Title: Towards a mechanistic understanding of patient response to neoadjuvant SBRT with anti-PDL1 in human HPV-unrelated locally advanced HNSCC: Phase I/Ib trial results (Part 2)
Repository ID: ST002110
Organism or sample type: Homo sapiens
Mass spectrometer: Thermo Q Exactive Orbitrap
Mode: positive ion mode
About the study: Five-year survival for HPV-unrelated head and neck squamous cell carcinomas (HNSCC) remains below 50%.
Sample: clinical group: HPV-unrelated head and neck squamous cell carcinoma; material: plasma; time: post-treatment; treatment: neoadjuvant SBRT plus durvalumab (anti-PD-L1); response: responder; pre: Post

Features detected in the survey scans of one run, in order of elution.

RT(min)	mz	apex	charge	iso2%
1.93	148.987	5.7e4	-	-
1.93	129.958	5.6e4	-	-
1.93	763.594	5.0e4	-	-
1.93	144.837	4.8e4	-	-
1.93	139.112	4.4e4	-	-
1.93	171.149	3.3e5	-	-
1.93	512.334	2.8e5	1	-
1.93	244.190	2.4e5	-	-
1.93	343.787	5.3e4	-	-
1.94	289.640	1.7e5	-	-
1.94	214.253	6.8e4	-	-
1.94	352.291	6.2e4	-	-
1.94	311.152	5.1e4	-	-
1.95	290.139	1.7e5	2	-
1.95	113.517	7.8e4	-	-
1.95	730.593	7.6e4	-	-
1.95	358.294	6.0e4	-	-
1.95	83.083	3.8e4	-	-
1.95	508.340	3.4e4	-	-
1.95	770.604	3.3e4	-	-
1.95	799.668	2.4e4	-	-
1.95	782.568	3.6e5	-	-
1.95	158.998	3.2e5	-	-
1.95	701.558	2.3e5	-	-
1.95	808.583	2.0e5	1	-
1.95	731.605	1.8e5	1	19
1.95	812.614	1.8e5	1	-
1.95	160.996	1.6e5	-	-
1.95	675.543	1.4e5	-	-
1.95	732.553	1.2e5	-	-
1.95	813.683	1.2e5	-	-
1.95	466.329	9.5e4	-	-
1.95	537.806	9.2e4	-	-
1.95	394.295	8.6e4	-	-
1.95	310.655	8.6e4	-	-
1.95	734.568	8.5e4	-	-
1.95	689.559	8.5e4	-	-
1.95	836.614	5.4e4	-	-
1.95	133.960	5.2e4	-	-
1.95	766.573	5.2e4	-	-
1.95	835.603	4.8e4	-	-
1.95	338.341	4.5e4	-	-
1.95	186.009	4.5e4	-	-
1.95	504.343	3.2e4	-	-
1.95	724.528	3.2e4	-	-
1.95	378.040	3.1e4	-	-
1.95	116.070	2.0e4	-	-
1.96	186.131	1.6e5	-	-
1.96	811.666	1.5e5	1	-
1.96	90.507	1.4e5	-	-
1.96	343.285	1.2e5	-	-
1.96	780.551	1.0e5	-	-
1.96	85.067	7.6e4	-	-
1.96	98.079	7.5e4	-	-
1.96	213.196	6.2e4	-	-
1.96	197.165	5.6e4	-	-
1.96	408.247	5.1e4	-	-
1.96	767.577	4.7e4	-	-
1.96	832.583	4.4e4	-	-
1.96	772.585	4.3e4	-	-
1.96	794.605	4.1e4	1	-
1.96	584.277	3.9e4	-	-
1.96	131.956	3.1e4	-	-
1.96	352.792	3.0e4	-	-
1.96	302.305	1.7e5	-	-
1.96	729.589	1.4e5	-	-
1.96	756.553	7.8e4	1	-
1.96	151.111	5.0e4	-	-
1.96	730.538	4.5e4	-	-
1.96	764.521	2.4e4	-	-
1.97	806.569	3.3e5	1	-
1.97	181.086	3.0e5	-	-
1.97	223.096	3.0e5	1	-
1.97	762.591	1.9e5	-	-
1.97	783.572	1.8e5	-	-
1.97	834.599	9.8e4	-	-
1.97	785.651	9.1e4	-	-
1.97	510.355	7.4e4	-	-
1.97	733.556	5.8e4	-	-
1.97	396.310	5.6e4	-	-
1.97	227.200	5.5e4	-	-
1.97	787.665	5.3e4	-	-
1.97	270.315	4.8e4	-	-
1.97	809.651	4.6e4	-	-
1.97	783.635	4.2e4	-	-
1.97	118.065	3.1e4	-	-
1.97	171.100	2.8e4	-	-
1.97	357.301	2.8e4	-	-
1.97	769.557	2.2e4	-	-
1.97	726.559	1.9e4	-	-
1.97	71.072	1.6e4	-	-
1.97	214.180	9.0e4	-	-
1.97	781.555	5.9e4	-	-
1.97	240.232	5.8e4	-	-
1.97	750.543	3.6e4	-	-
1.97	268.263	3.3e4	-	-
1.97	796.620	3.2e4	-	-
1.97	526.377	2.9e4	-	-
1.97	769.592	1.9e4	-	-
1.98	300.289	9.6e4	-	-
1.98	209.153	3.5e4	-	-
1.98	422.325	3.2e4	-	-
1.98	372.310	1.3e5	-	-
1.98	227.164	4.3e4	-	-
1.98	282.278	3.4e4	-	-
1.98	467.332	1.3e4	-	-
1.99	304.299	3.6e5	1	-
1.99	80.049	1.3e5	-	-
1.99	295.226	3.2e4	-	-
1.99	796.583	1.5e4	-	-
1.99	233.914	1.5e4	-	-
1.99	122.096	1.2e4	-	-
2.00	480.344	2.6e5	1	-
2.00	398.326	2.5e5	1	-
2.00	258.279	8.0e4	-	-
2.00	448.341	6.4e4	-	-
2.00	331.247	5.8e4	-	-
2.00	277.128	4.8e4	-	-
2.00	352.224	2.9e4	-	-
2.00	744.553	1.8e4	-	-
2.00	397.323	1.6e4	-	-
2.00	815.691	1.5e4	-	-
2.01	425.345	8.9e4	-	-
2.01	256.299	4.8e4	-	-
2.01	272.258	3.7e4	-	-
2.01	136.022	1.9e4	-	-
2.01	284.331	1.8e4	-	-
2.01	83.086	1.0e4	-	-
2.01	752.558	7.4e3	-	-
2.01	742.572	1.2e4	-	-
2.02	131.956	1.4e4	-	-
2.02	774.599	8.1e3	-	-
2.03	450.357	2.2e4	-	-
2.03	211.169	1.9e4	-	-
2.03	367.991	7.4e3	-	-
2.03	228.196	2.9e5	1	-
2.03	250.177	2.4e4	-	-
2.03	193.158	1.5e4	-	-
2.04	548.370	5.1e4	1	-
2.04	233.110	2.2e4	-	-
2.04	132.035	1.7e4	-	-
2.04	833.586	1.7e4	-	-
2.04	511.358	1.4e4	-	-
2.04	506.361	1.3e4	-	-
2.04	770.566	1.3e4	-	-
2.04	764.521	1.2e4	-	-
2.04	766.539	9.0e3	-	-
2.04	793.593	7.9e3	-	-
2.04	794.569	7.5e3	-	-
2.04	104.952	7.3e3	-	-
2.04	332.331	7.8e4	1	-
2.04	450.321	4.6e4	-	-
2.04	287.065	3.1e4	-	-
2.04	378.240	2.5e4	-	-
2.05	426.357	3.6e5	1	-
2.05	279.093	5.0e4	-	-
2.05	283.237	1.7e4	-	-
2.06	510.355	3.5e4	-	-
2.06	305.222	1.8e4	-	-
2.08	326.378	1.8e4	-	-
2.09	111.020	6.5e4	-	-
2.09	225.196	4.2e4	-	-
2.09	820.491	2.5e4	-	-
2.09	194.154	1.6e4	-	-
2.09	616.176	1.2e4	1	-
2.09	850.520	9.0e3	-	-
2.09	849.524	8.4e3	-	-
2.09	100.011	6.2e3	-	-
2.09	844.490	6.1e3	-	-
2.09	746.602	5.6e3	-	-
2.10	158.154	2.8e5	-	-
2.10	393.285	1.1e5	-	-
2.10	209.153	8.4e4	-	-
2.10	371.326	4.1e4	-	-
2.10	421.317	2.3e4	-	-
2.10	241.227	1.2e4	-	-
2.10	829.553	7.9e3	-	-
2.10	171.138	8.3e3	-	-
2.10	143.974	7.0e3	-	-
2.11	415.211	2.3e5	1	-
2.11	432.237	1.5e5	1	-
2.11	437.193	5.3e4	1	-
2.11	460.269	3.1e4	-	-
2.11	100.076	6.8e3	-	-
2.13	111.020	4.3e4	-	-
2.13	225.196	2.6e4	-	-
2.13	286.143	2.3e4	-	-
2.13	848.520	1.7e4	-	-
2.13	148.981	1.0e4	-	-
2.15	453.166	1.5e4	-	-
2.15	212.201	7.7e4	-	-
2.15	122.096	4.3e3	-	-
2.16	428.372	1.5e4	-	-
2.17	132.531	7.7e3	-	-
2.20	304.300	6.0e3	-	-
2.21	148.981	1.4e4	-	-
2.21	145.040	1.2e4	-	-
2.21	795.573	8.7e3	-	-
2.21	145.070	7.9e3	-	-
2.21	850.518	7.3e3	-	-
